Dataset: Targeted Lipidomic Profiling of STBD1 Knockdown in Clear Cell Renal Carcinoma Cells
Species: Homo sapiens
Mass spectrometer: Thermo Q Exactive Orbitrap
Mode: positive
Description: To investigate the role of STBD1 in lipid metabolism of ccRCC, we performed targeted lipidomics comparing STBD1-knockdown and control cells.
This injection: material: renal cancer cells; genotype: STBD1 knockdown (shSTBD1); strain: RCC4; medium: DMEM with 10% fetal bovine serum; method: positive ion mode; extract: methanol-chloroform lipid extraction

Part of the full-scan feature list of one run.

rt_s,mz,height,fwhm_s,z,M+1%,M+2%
147,245.733,2.4e4,10,-,-,-
149,355.369,6.8e5,10,1,21,2
149,408.293,4.7e5,8,1,27,4
149,490.460,1.6e5,11,1,29,-
149,430.276,1.5e5,8,1,25,5
149,313.358,1.5e5,21,1,25,-
149,628.500,1.1e5,13,1,37,9
149,470.215,3.4e4,8,-,-,-
149,427.304,3.2e4,11,-,-,-
151,428.374,1.2e5,13,1,24,-
151,584.474,1.2e5,13,1,32,8
151,326.306,1.0e5,12,1,27,-
151,321.327,5.8e4,11,-,-,-
151,371.102,4.2e4,12,-,-,-
151,452.314,2.4e4,16,1,35,-
152,314.342,2.6e5,12,1,20,-
152,546.354,1.0e5,13,1,29,-
154,354.337,3.8e5,12,1,23,-
154,346.347,1.3e5,13,1,26,-
154,392.293,1.2e5,12,1,25,8
154,399.395,6.4e4,12,1,27,-
154,319.300,3.5e4,12,-,-,-
154,395.364,3.4e4,13,-,-,-
154,212.201,2.9e4,12,-,-,-
155,376.319,6.4e5,12,1,24,3
155,336.326,2.4e5,12,1,27,-
155,398.374,5.8e4,12,1,26,-
155,501.341,2.6e4,10,-,-,-
155,506.380,2.6e4,13,-,-,-
157,540.448,9.7e4,13,1,31,-
157,550.388,9.4e4,12,1,30,-
157,557.563,6.2e4,12,1,42,-
157,526.289,3.2e4,12,-,-,-
159,482.325,3.7e5,12,1,27,4
159,369.384,1.4e5,12,1,24,-
159,496.422,8.4e4,13,1,29,-
159,752.564,7.5e4,21,2,86,-
159,399.309,4.7e4,12,-,-,-
159,504.307,4.2e4,10,1,20,-
160,374.363,1.4e5,12,1,28,-
160,478.439,7.4e4,12,1,27,-
160,298.347,5.8e4,13,-,-,-
160,862.648,2.6e4,12,1,54,-
162,408.395,7.5e4,12,1,25,-
162,284.331,6.7e4,12,1,20,-
162,645.467,2.9e4,15,1,30,-
164,452.395,6.0e4,13,1,30,-
164,803.598,2.9e4,25,2,76,-
166,372.348,5.5e4,13,1,27,-
166,457.329,5.3e4,10,1,31,-
166,413.411,3.6e4,13,-,-,-
166,818.622,3.4e4,15,1,48,-
166,689.493,2.8e4,17,2,80,-
166,660.405,2.6e4,12,1,46,-
167,353.266,1.2e5,10,1,19,-
167,724.590,3.6e4,8,-,-,-
167,667.480,3.1e4,15,2,65,-
169,691.530,1.7e5,10,1,38,-
169,713.512,6.2e4,10,1,42,-
169,415.236,5.7e4,11,1,20,-
169,690.533,4.4e4,7,-,-,-
169,774.595,4.0e4,11,1,52,-
169,483.225,3.2e4,10,-,-,-
169,686.574,2.6e4,7,-,-,-
169,717.548,2.6e4,7,-,-,-
170,781.585,1.4e5,23,2,83,-
170,530.406,9.2e4,13,1,44,-
170,256.227,5.7e4,11,-,-,-
170,398.363,4.1e4,11,-,-,-
170,391.342,4.0e4,10,-,-,-
170,408.368,3.8e4,13,-,-,-
170,645.969,2.9e4,13,-,-,-
170,323.342,2.8e4,11,-,-,-
170,278.210,2.7e4,25,-,-,-
170,639.140,2.5e4,11,3,98,-
172,431.385,4.8e5,10,1,28,5
172,266.173,4.7e5,10,1,14,-
172,430.364,4.6e5,10,1,26,4
172,221.175,4.4e5,10,1,9,-
172,362.303,3.3e5,10,1,20,-
172,445.400,3.2e5,10,1,30,-
172,271.227,2.7e5,11,1,16,-
172,406.293,2.4e5,10,1,25,-
172,227.212,2.1e5,10,1,13,-
172,417.369,2.0e5,10,1,26,-
172,501.499,1.2e5,13,1,28,-
172,209.154,1.1e5,11,-,-,-
172,222.183,1.0e5,11,-,-,-
172,244.191,8.5e4,10,-,-,-
172,487.448,7.9e4,10,1,27,-
172,236.162,7.3e4,10,-,-,-
172,220.167,7.0e4,10,-,-,-
172,371.101,6.9e4,11,-,-,-
172,730.569,6.1e4,11,1,42,-
172,459.416,6.0e4,10,-,-,-
172,473.432,5.7e4,10,1,28,-
172,383.400,4.9e4,11,1,37,-
172,444.380,4.6e4,10,-,-,-
172,249.170,3.3e4,10,-,-,-
172,206.151,3.0e4,10,-,-,-
